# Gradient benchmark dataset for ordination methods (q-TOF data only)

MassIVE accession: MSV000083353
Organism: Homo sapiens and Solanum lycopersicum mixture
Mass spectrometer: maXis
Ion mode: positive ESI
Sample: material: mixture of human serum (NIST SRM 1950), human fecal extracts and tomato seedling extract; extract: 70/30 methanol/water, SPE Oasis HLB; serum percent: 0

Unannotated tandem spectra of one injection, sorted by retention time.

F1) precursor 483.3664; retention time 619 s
m/z 481.362 ... 100, 228.229 ... 6, 321.204 ... 6, 193.086 ... 5, 90.978 ... 5, 202.009 ... 5, 280.943 ... 5, 155.972 ... 5, 153.996 ... 5, 181.989 ... 5, 279.213 ... 5, 191.112 ... 4

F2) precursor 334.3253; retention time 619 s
m/z 135.115 ... 100, 151.113 ... 85, 154.123 ... 74, 210.185 ... 63, 112.072 ... 59, 109.104 ... 57, 107.086 ... 55, 98.058 ... 54, 182.153 ... 49, 95.087 ... 47, 121.100 ... 46, 140.104 ... 44, 163.147 ... 42, 194.152 ... 40

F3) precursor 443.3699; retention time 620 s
m/z 165.092 ... 100, 191.110 ... 19, 175.152 ... 14, 149.101 ... 13, 177.100 ... 12, 97.101 ... 11, 205.121 ... 11, 149.133 ... 10, 137.093 ... 9, 187.084 ... 9, 95.085 ... 8, 105.068 ... 7, 190.098 ... 7, 203.107 ... 7

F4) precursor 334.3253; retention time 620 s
m/z 154.121 ... 100, 95.084 ... 95, 107.047 ... 73, 135.115 ... 72, 151.110 ... 72, 278.248 ... 68, 107.088 ... 65, 166.121 ... 59, 109.103 ... 46, 168.138 ... 43, 110.060 ... 42, 121.098 ... 41, 128.107 ... 38, 261.224 ... 38

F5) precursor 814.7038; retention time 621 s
m/z 481.366 ... 100, 482.367 ... 28, 184.075 ... 16, 483.356 ... 8, 485.355 ... 4, 484.347 ... 4, 519.308 ... 4, 482.299 ... 2

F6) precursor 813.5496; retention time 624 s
m/z 519.292 ... 100, 535.289 ... 50, 184.072 ... 34, 520.296 ... 29, 317.207 ... 12, 536.297 ... 10, 811.502 ... 9, 335.262 ... 7, 381.296 ... 7, 243.081 ... 6, 481.366 ... 6, 536.250 ... 6, 537.308 ... 5, 339.226 ... 5

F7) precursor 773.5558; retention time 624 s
m/z 611.469 ... 100, 335.258 ... 80, 259.208 ... 62, 333.241 ... 53, 612.469 ... 35, 336.260 ... 26, 241.195 ... 18, 771.526 ... 17, 107.085 ... 16, 121.103 ... 16, 135.118 ... 14, 299.239 ... 14, 175.144 ... 14, 261.219 ... 14

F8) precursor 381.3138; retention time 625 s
m/z 189.007 ... 100, 185.010 ... 68, 174.988 ... 63, 203.023 ... 48, 176.985 ... 37, 157.016 ... 34, 171.001 ... 34, 131.002 ... 33, 191.001 ... 31, 199.027 ... 28, 143.000 ... 27, 149.012 ... 26, 171.030 ... 26, 195.065 ... 19

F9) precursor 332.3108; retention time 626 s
m/z 98.058 ... 100, 152.107 ... 96, 95.085 ... 92, 107.087 ... 72, 261.220 ... 48, 218.870 ... 47, 110.098 ... 45, 236.885 ... 44, 166.121 ... 40, 121.102 ... 39, 79.055 ... 37, 312.323 ... 35, 135.119 ... 34, 123.079 ... 32

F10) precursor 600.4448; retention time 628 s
m/z 221.154 ... 100, 165.091 ... 49, 181.122 ... 29, 203.142 ... 27, 340.238 ... 26, 440.290 ... 24, 352.242 ... 21, 159.118 ... 17, 299.200 ... 17, 222.156 ... 14, 171.117 ... 14, 145.101 ... 14, 287.197 ... 13, 427.281 ... 13

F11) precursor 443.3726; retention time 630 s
m/z 165.090 ... 100, 149.095 ... 35, 205.123 ... 27, 189.128 ... 22, 166.096 ... 16, 109.099 ... 15, 167.069 ... 14, 177.092 ... 12, 203.103 ... 9, 231.138 ... 9, 179.103 ... 9, 95.085 ... 8, 190.134 ... 8, 175.108 ... 7

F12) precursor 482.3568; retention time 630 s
m/z 319.262 ... 100, 186.065 ... 24, 227.099 ... 19, 320.264 ... 18, 187.070 ... 16, 233.113 ... 6, 221.893 ... 6, 245.113 ... 5, 204.074 ... 5, 147.124 ... 5, 438.329 ... 5, 107.086 ... 5, 165.091 ... 5, 480.345 ... 4

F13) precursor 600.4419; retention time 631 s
m/z 221.154 ... 100, 165.091 ... 60, 203.143 ... 29, 340.239 ... 19, 222.157 ... 16, 247.170 ... 15, 287.201 ... 12, 147.080 ... 11, 440.293 ... 11, 181.122 ... 11, 145.101 ... 11, 157.101 ... 10, 163.112 ... 10, 299.202 ... 9

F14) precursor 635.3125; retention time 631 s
m/z 575.266 ... 100, 576.270 ... 42, 547.278 ... 17, 607.303 ... 15, 633.450 ... 13, 487.215 ... 9, 608.302 ... 9, 181.114 ... 8, 561.250 ... 8, 608.256 ... 7, 165.090 ... 6, 603.265 ... 6, 264.268 ... 6, 476.208 ... 6

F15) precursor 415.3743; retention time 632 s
m/z 151.075 ... 100, 191.105 ... 35, 273.222 ... 16, 205.123 ... 14, 161.131 ... 14, 177.093 ... 10, 123.080 ... 9, 255.210 ... 8, 192.110 ... 6, 152.075 ... 5, 147.115 ... 4, 135.084 ... 4, 145.099 ... 4, 173.096 ... 3

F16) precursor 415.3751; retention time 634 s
m/z 151.075 ... 100, 191.107 ... 35, 177.091 ... 10, 152.079 ... 10, 205.122 ... 9, 123.080 ... 5, 192.110 ... 4, 161.132 ... 4, 273.222 ... 3, 255.210 ... 3, 165.091 ... 3, 176.082 ... 2, 163.111 ... 2

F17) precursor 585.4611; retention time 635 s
m/z 109.100 ... 100, 145.101 ... 66, 159.116 ... 53, 119.085 ... 39, 157.100 ... 34, 187.148 ... 29, 133.099 ... 25, 131.086 ... 24, 183.118 ... 23, 221.154 ... 23, 171.118 ... 23, 197.133 ... 23, 175.147 ... 22, 135.116 ... 22

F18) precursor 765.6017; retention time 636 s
m/z 357.278 ... 100, 355.263 ... 71, 309.258 ... 21, 373.274 ... 20, 358.283 ... 19, 729.542 ... 16, 356.269 ... 16, 337.252 ... 15, 730.542 ... 11, 245.153 ... 7, 339.266 ... 6, 247.171 ... 5, 374.277 ... 5, 310.264 ... 5

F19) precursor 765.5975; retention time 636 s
m/z 357.279 ... 100, 355.263 ... 72, 309.258 ... 22, 356.266 ... 20, 729.544 ... 17, 373.274 ... 16, 358.282 ... 16, 337.253 ... 15, 339.267 ... 7, 730.550 ... 7, 245.153 ... 6, 215.180 ... 5, 310.263 ... 5, 338.253 ... 4

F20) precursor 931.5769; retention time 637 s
m/z 653.316 ... 100, 681.343 ... 57, 654.317 ... 48, 682.348 ... 27, 769.487 ... 26, 454.340 ... 18, 469.330 ... 16, 811.536 ... 15, 655.328 ... 10, 770.488 ... 9, 347.097 ... 8, 405.136 ... 8, 455.341 ... 8, 335.244 ... 7

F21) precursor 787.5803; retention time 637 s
m/z 184.073 ... 100, 395.255 ... 48, 524.501 ... 41, 525.508 ... 31, 785.479 ... 17, 415.281 ... 15, 397.274 ... 15, 357.281 ... 14, 358.286 ... 14, 396.261 ... 12, 416.284 ... 11, 185.076 ... 9, 312.285 ... 7, 772.549 ... 6

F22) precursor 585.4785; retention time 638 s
m/z 147.116 ... 100, 159.116 ... 86, 109.101 ... 81, 307.227 ... 81, 335.258 ... 80, 175.147 ... 78, 135.116 ... 75, 201.165 ... 71, 121.100 ... 69, 558.010 ... 68, 131.085 ... 65, 157.099 ... 60, 173.131 ... 59, 185.131 ... 49

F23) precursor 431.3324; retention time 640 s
m/z 151.076 ... 100, 191.106 ... 29, 150.067 ... 13, 203.106 ... 12, 189.092 ... 10, 152.083 ... 10, 177.093 ... 10, 137.061 ... 10, 207.115 ... 10, 91.054 ... 9, 107.088 ... 9, 414.343 ... 9, 415.345 ... 8, 133.103 ... 8

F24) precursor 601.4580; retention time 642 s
m/z 221.154 ... 100, 165.091 ... 82, 203.143 ... 35, 145.100 ... 19, 157.101 ... 17, 222.158 ... 16, 340.243 ... 16, 352.239 ... 16, 440.292 ... 16, 171.115 ... 16, 247.170 ... 14, 133.101 ... 13, 204.149 ... 13, 299.200 ... 13

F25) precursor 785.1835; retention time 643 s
m/z 184.073 ... 100, 524.505 ... 44, 525.509 ... 16, 185.074 ... 11, 312.289 ... 5, 184.036 ... 5, 298.277 ... 4, 185.056 ... 4, 124.999 ... 3, 86.101 ... 3, 219.176 ... 3, 609.457 ... 3, 526.515 ... 3, 206.064 ... 3

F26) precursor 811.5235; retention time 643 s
m/z 184.071 ... 100, 519.295 ... 34, 357.281 ... 33, 358.282 ... 24, 381.315 ... 23, 533.271 ... 23, 399.325 ... 22, 773.605 ... 15, 262.258 ... 14, 382.316 ... 13, 520.289 ... 12, 315.192 ... 12, 774.610 ... 12, 177.124 ... 10

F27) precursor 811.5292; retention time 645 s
m/z 184.073 ... 100, 519.296 ... 59, 533.268 ... 32, 357.276 ... 27, 315.190 ... 26, 399.319 ... 16, 381.307 ... 15, 809.530 ... 14, 808.524 ... 13, 417.339 ... 12, 774.604 ... 11, 520.303 ... 11, 773.621 ... 9, 367.333 ... 8

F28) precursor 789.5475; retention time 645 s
m/z 219.175 ... 100, 335.258 ... 81, 275.200 ... 39, 609.444 ... 29, 184.073 ... 26, 787.547 ... 25, 336.260 ... 20, 349.238 ... 18, 610.452 ... 13, 787.140 ... 9, 220.176 ... 9, 147.116 ... 7, 337.265 ... 7, 276.200 ... 6

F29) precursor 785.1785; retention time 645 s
m/z 184.072 ... 100, 524.504 ... 30, 335.257 ... 23, 525.506 ... 21, 219.174 ... 17, 609.451 ... 13, 349.239 ... 8, 185.081 ... 7, 275.195 ... 7, 526.500 ... 6, 386.373 ... 5, 312.294 ... 4, 506.477 ... 4, 396.252 ... 4

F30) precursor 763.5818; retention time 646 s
m/z 355.262 ... 100, 184.074 ... 62, 356.267 ... 32, 357.277 ... 32, 373.276 ... 25, 309.259 ... 22, 337.253 ... 19, 185.076 ... 12, 727.533 ... 7, 338.265 ... 6, 339.270 ... 6, 587.460 ... 5, 310.262 ... 5, 374.280 ... 5

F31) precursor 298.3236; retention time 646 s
m/z 102.092 ... 100, 121.104 ... 30, 116.099 ... 29, 251.914 ... 26

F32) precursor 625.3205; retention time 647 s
m/z 622.029 ... 100, 623.032 ... 32, 540.007 ... 15, 477.990 ... 6, 545.255 ... 5, 558.018 ... 5, 541.010 ... 4, 393.973 ... 4, 475.995 ... 4, 413.975 ... 3, 605.276 ... 2, 455.987 ... 2, 546.259 ... 2, 415.975 ... 2

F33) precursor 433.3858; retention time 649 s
m/z 151.075 ... 100, 191.106 ... 29, 152.079 ... 12, 205.122 ... 7, 177.090 ... 6, 192.111 ... 5, 150.067 ... 4, 123.078 ... 4, 95.086 ... 3, 414.355 ... 3, 149.094 ... 2, 206.126 ... 2

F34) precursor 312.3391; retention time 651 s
m/z 256.264 ... 100, 257.268 ... 12, 102.090 ... 9, 218.865 ... 6, 108.083 ... 5, 128.985 ... 5, 150.923 ... 5

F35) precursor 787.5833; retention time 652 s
m/z 184.073 ... 100, 524.499 ... 31, 525.507 ... 19, 275.202 ... 13, 185.077 ... 13, 335.258 ... 11, 413.268 ... 9, 349.234 ... 8, 609.463 ... 5, 149.127 ... 4, 209.147 ... 4, 526.509 ... 4, 414.273 ... 4, 610.459 ... 4

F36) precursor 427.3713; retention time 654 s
m/z 165.091 ... 100, 166.096 ... 18, 227.140 ... 11, 137.095 ... 11, 95.087 ... 10, 159.114 ... 9, 119.088 ... 7, 190.167 ... 6, 203.178 ... 6, 189.161 ... 6, 110.074 ... 5, 149.134 ... 5, 163.074 ... 5, 135.123 ... 5

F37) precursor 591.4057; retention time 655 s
m/z 206.064 ... 100, 307.073 ... 76, 470.346 ... 69, 204.049 ... 36, 471.350 ... 30, 573.373 ... 24, 142.938 ... 22, 218.068 ... 13, 308.076 ... 11, 208.060 ... 10, 207.068 ... 8, 472.351 ... 8, 205.058 ... 6, 250.054 ... 6

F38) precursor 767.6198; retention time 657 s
m/z 357.278 ... 100, 358.283 ... 26, 339.269 ... 13, 184.071 ... 7, 247.169 ... 6, 221.151 ... 5, 359.285 ... 5, 135.119 ... 5, 215.182 ... 5, 195.138 ... 4, 243.215 ... 3, 355.266 ... 3, 321.257 ... 3, 147.122 ... 3

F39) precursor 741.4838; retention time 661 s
m/z 491.264 ... 100, 492.258 ... 30, 307.223 ... 19, 629.430 ... 16, 97.028 ... 15, 630.435 ... 14, 629.386 ... 11, 280.231 ... 9

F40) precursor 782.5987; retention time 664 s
m/z 184.073 ... 100, 464.280 ... 44, 465.287 ... 18, 524.501 ... 10, 339.267 ... 9, 146.980 ... 8, 208.064 ... 7, 313.272 ... 7, 780.571 ... 6, 185.075 ... 6, 721.473 ... 5, 184.045 ... 5, 342.170 ... 5, 321.253 ... 5

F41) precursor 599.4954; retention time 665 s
m/z 221.154 ... 100, 160.088 ... 44, 165.089 ... 40, 145.100 ... 36, 203.144 ... 32, 247.172 ... 24, 157.101 ... 23, 365.247 ... 21, 440.293 ... 21, 133.103 ... 21, 352.240 ... 21, 181.121 ... 20, 197.132 ... 18, 340.243 ... 16

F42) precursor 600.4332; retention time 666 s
m/z 221.154 ... 100, 165.088 ... 69, 160.088 ... 41, 299.202 ... 39, 203.144 ... 34, 197.132 ... 33, 145.100 ... 33, 222.156 ... 29, 181.123 ... 28, 325.218 ... 27, 340.238 ... 26, 247.167 ... 25, 157.102 ... 24, 211.147 ... 22

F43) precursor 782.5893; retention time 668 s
m/z 184.074 ... 100, 464.284 ... 68, 465.288 ... 25, 339.267 ... 15, 321.257 ... 9, 215.181 ... 7, 208.065 ... 7, 340.272 ... 6, 524.514 ... 5, 302.143 ... 4, 466.283 ... 4, 185.077 ... 4, 597.482 ... 4, 368.191 ... 4

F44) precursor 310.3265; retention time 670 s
m/z 218.874 ... 100, 167.006 ... 31

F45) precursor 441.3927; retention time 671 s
m/z 287.237 ... 100, 149.096 ... 59, 233.188 ... 56, 121.100 ... 38, 215.180 ... 37, 423.367 ... 33, 235.162 ... 29, 133.100 ... 27, 135.081 ... 27, 123.118 ... 26, 259.207 ... 26, 191.177 ... 23, 109.100 ... 22, 147.111 ... 21

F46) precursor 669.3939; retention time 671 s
m/z 306.280 ... 100, 307.283 ... 22, 286.027 ... 17, 318.057 ... 14, 288.026 ... 7, 622.031 ... 6, 496.469 ... 5, 346.085 ... 5, 364.095 ... 4, 308.285 ... 4, 407.136 ... 3, 366.095 ... 3, 348.077 ... 3, 408.143 ... 3

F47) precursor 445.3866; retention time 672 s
m/z 165.090 ... 100, 164.082 ... 25, 428.364 ... 23, 205.122 ... 18, 166.096 ... 10, 429.371 ... 9, 191.108 ... 8, 177.091 ... 8, 149.096 ... 7, 203.106 ... 7, 163.113 ... 6, 231.139 ... 5, 137.096 ... 5, 189.092 ... 5

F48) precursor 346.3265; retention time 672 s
m/z 112.076 ... 100, 138.090 ... 74, 125.114 ... 26, 165.095 ... 26, 149.137 ... 24, 164.110 ... 24, 95.081 ... 23, 105.066 ... 22, 119.081 ... 20, 109.103 ... 19, 177.004 ... 19, 150.095 ... 18, 163.146 ... 18, 318.321 ... 18

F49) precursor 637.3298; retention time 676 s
m/z 559.268 ... 100, 619.292 ... 80, 560.273 ... 41, 587.262 ... 36, 620.295 ... 33, 473.234 ... 14, 561.269 ... 12, 588.257 ... 10, 549.286 ... 9, 486.234 ... 8, 531.231 ... 7, 503.250 ... 6, 459.230 ... 5, 489.224 ... 5

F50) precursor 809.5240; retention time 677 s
m/z 180.102 ... 100, 184.072 ... 80, 303.173 ... 78, 297.125 ... 25, 461.199 ... 21, 462.198 ... 18, 586.280 ... 17, 666.398 ... 14, 501.309 ... 14, 791.471 ... 13, 181.107 ... 13, 667.401 ... 11, 502.307 ... 10, 489.312 ... 8

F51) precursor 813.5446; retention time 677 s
m/z 184.072 ... 100, 519.301 ... 44, 535.284 ... 29, 180.103 ... 27, 303.171 ... 17, 304.172 ... 11, 536.291 ... 9, 317.214 ... 8, 501.308 ... 8, 109.102 ... 8, 462.197 ... 7, 335.262 ... 7, 464.205 ... 7, 551.520 ... 6

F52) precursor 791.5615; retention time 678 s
m/z 335.256 ... 100, 184.074 ... 61, 336.262 ... 32, 277.219 ... 32, 351.252 ... 22, 611.464 ... 19, 179.144 ... 18, 147.116 ... 14, 259.208 ... 13, 612.458 ... 9, 791.564 ... 9, 123.081 ... 9, 345.140 ... 8, 121.101 ... 8

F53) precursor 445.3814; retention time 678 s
m/z 165.091 ... 100, 164.084 ... 26, 205.121 ... 22, 428.365 ... 14, 191.106 ... 12, 231.137 ... 9, 166.094 ... 9, 149.095 ... 9, 177.091 ... 8, 203.105 ... 7, 175.110 ... 6, 163.109 ... 6, 429.368 ... 5, 203.141 ... 4

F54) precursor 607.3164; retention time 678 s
m/z 547.272 ... 100, 548.274 ... 38, 461.228 ... 14, 460.224 ... 12, 549.273 ... 9, 447.220 ... 8, 575.266 ... 6, 459.215 ... 5, 433.238 ... 5, 462.245 ... 5, 505.213 ... 5, 177.054 ... 4, 473.231 ... 4, 547.174 ... 4

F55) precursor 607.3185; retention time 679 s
m/z 547.271 ... 100, 548.275 ... 37, 461.232 ... 11, 460.227 ... 9, 549.274 ... 7, 575.265 ... 7, 459.217 ... 6, 505.222 ... 6, 462.238 ... 5, 487.242 ... 4, 519.238 ... 4, 579.295 ... 4, 578.247 ... 4, 447.215 ... 4

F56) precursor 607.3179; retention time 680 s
m/z 547.271 ... 100, 548.275 ... 36, 461.233 ... 12, 460.228 ... 11, 549.275 ... 7, 459.219 ... 6, 505.224 ... 6, 575.267 ... 5, 447.218 ... 5, 579.293 ... 5, 578.252 ... 4, 473.235 ... 4, 462.237 ... 4, 519.243 ... 4

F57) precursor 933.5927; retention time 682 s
m/z 629.274 ... 100, 655.351 ... 88, 590.482 ... 87, 589.487 ... 79, 277.218 ... 67, 313.281 ... 57, 630.285 ... 44, 468.357 ... 40, 653.298 ... 38, 173.132 ... 35, 607.283 ... 34, 345.991 ... 33

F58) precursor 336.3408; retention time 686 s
m/z 280.263 ... 100, 154.124 ... 46, 95.084 ... 43, 210.186 ... 29, 98.060 ... 27, 182.153 ... 25, 109.097 ... 25, 168.141 ... 23, 281.271 ... 22, 126.091 ... 21, 224.201 ... 20, 109.065 ... 18, 142.123 ... 18, 196.170 ... 17

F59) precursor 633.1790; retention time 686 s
m/z 357.071 ... 100, 223.063 ... 45, 285.012 ... 45, 356.078 ... 41, 358.072 ... 40, 299.065 ... 39, 225.044 ... 37, 287.015 ... 33, 300.061 ... 32, 301.062 ... 28, 361.032 ... 26, 355.076 ... 24, 224.064 ... 22, 302.060 ... 20

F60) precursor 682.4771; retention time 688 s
m/z 203.179 ... 100, 405.350 ... 80, 189.163 ... 79, 527.387 ... 44, 138.053 ... 40, 201.163 ... 37, 187.148 ... 29, 423.361 ... 25, 215.180 ... 23, 528.391 ... 23, 109.100 ... 21, 227.179 ... 19, 217.197 ... 18, 538.524 ... 18
